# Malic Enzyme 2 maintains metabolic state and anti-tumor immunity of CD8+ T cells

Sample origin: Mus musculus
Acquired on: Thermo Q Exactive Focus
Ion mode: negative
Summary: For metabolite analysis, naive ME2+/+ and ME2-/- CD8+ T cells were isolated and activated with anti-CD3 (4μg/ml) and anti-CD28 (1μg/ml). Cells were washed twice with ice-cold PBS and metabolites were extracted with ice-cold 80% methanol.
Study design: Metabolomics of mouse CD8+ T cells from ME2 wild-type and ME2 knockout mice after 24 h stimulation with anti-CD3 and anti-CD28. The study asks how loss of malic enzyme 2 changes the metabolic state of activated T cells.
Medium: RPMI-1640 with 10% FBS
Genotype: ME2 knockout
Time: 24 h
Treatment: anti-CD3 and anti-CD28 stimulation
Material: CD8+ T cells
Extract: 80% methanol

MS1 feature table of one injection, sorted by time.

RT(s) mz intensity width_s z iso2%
802 329.063 3.8e5 29 - -
802 154.012 3.4e5 34 - -
802 287.050 2.0e5 19 - -
803 236.016 4.5e5 36 - -
803 203.023 3.2e5 14 - -
804 145.062 1.0e6 22 - -
806 301.066 3.2e5 23 - -
806 345.030 2.4e5 21 - -
806 114.020 1.4e5 22 - -
806 259.977 1.3e5 36 - -
807 73.030 8.9e5 4 - -
807 170.044 2.9e5 11 - -
807 215.029 2.7e5 16 - -
807 279.922 2.2e5 39 - -
807 283.092 1.8e5 8 - -
807 276.008 1.3e5 20 - -
808 212.054 5.3e5 14 - -
808 497.095 2.3e5 31 1 -
808 519.077 2.2e5 28 - -
808 288.041 2.0e5 11 - -
810 244.014 4.5e5 41 1 -
810 246.030 2.4e5 11 - -
810 306.066 1.6e5 27 - -
810 353.029 1.4e5 10 - -
811 76.970 7.2e5 32 - -
812 119.017 1.6e6 21 - -
812 323.048 2.5e5 25 - -
812 188.057 2.4e5 8 - -
813 115.004 2.0e6 5 - -
813 112.986 7.4e5 33 - -
813 116.935 6.0e5 77 - -
813 203.023 4.3e5 10 - -
813 344.024 2.2e5 32 - -
815 200.054 2.0e5 13 - -
815 308.099 1.3e5 9 - -
816 404.046 2.6e5 33 - -
816 216.997 1.5e5 22 - -
816 203.029 1.5e5 15 - -
817 90.971 1.4e5 16 - -
818 73.030 1.7e6 6 - -
818 203.023 4.2e5 5 - -
818 99.009 3.2e5 8 - -
818 146.083 2.5e5 8 - -
818 220.119 2.3e5 8 - -
820 252.970 2.0e5 45 - -
820 187.988 1.5e5 33 - -
821 256.996 3.5e5 50 - -
821 174.041 3.0e5 6 - -
821 378.135 2.4e5 8 - -
822 147.030 1.3e6 4 1 -
822 132.982 6.0e5 75 - -
822 324.051 1.7e5 8 - -
823 103.004 6.7e5 5 - -
823 129.020 4.7e5 9 - -
823 176.984 3.0e5 14 - -
823 165.020 2.0e5 14 - -
823 164.039 1.4e5 12 - -
825 147.030 1.6e6 7 1 -
825 216.998 1.4e5 22 - -
826 114.936 1.1e6 31 - -
826 784.152 2.5e5 5 - -
826 195.051 2.5e5 12 - -
826 217.012 1.5e5 9 - -
826 226.084 1.5e5 9 - -
826 166.984 1.4e5 90 - -
827 171.039 4.0e5 7 - -
827 216.037 3.8e5 9 - -
827 247.025 2.9e5 7 - -
827 272.007 2.0e5 10 - -
827 217.999 2.0e5 8 - -
827 147.993 1.4e5 8 - -
829 232.014 2.0e6 9 1 -
829 131.046 1.1e6 8 - -
829 190.004 6.8e5 9 - -
829 104.035 5.6e5 8 - -
829 286.051 3.3e5 15 1 -
829 273.009 2.0e5 9 - -
829 314.018 1.7e5 9 - -
829 96.978 1.4e5 26 - -
830 156.028 8.4e5 10 1 -
830 326.043 3.1e5 12 - -
830 175.996 2.0e5 24 - -
830 382.076 1.7e5 6 - -
830 249.056 1.4e5 6 - -
831 115.040 7.4e5 87 - -
831 664.119 5.4e5 5 1 -
831 230.040 5.2e5 8 - -
831 90.972 2.0e5 13 - -
831 218.999 2.0e5 64 - -
831 260.072 1.8e5 12 - -
831 404.106 1.4e5 5 - -
833 71.014 2.1e6 5 - -
833 227.065 9.4e5 13 - -
833 167.044 6.3e5 13 - -
833 313.114 4.5e5 6 - -
833 187.010 3.2e5 64 - -
833 374.993 2.8e5 28 - -
833 239.035 1.7e5 5 - -
833 325.034 1.4e5 14 - -
833 322.064 1.4e5 9 - -
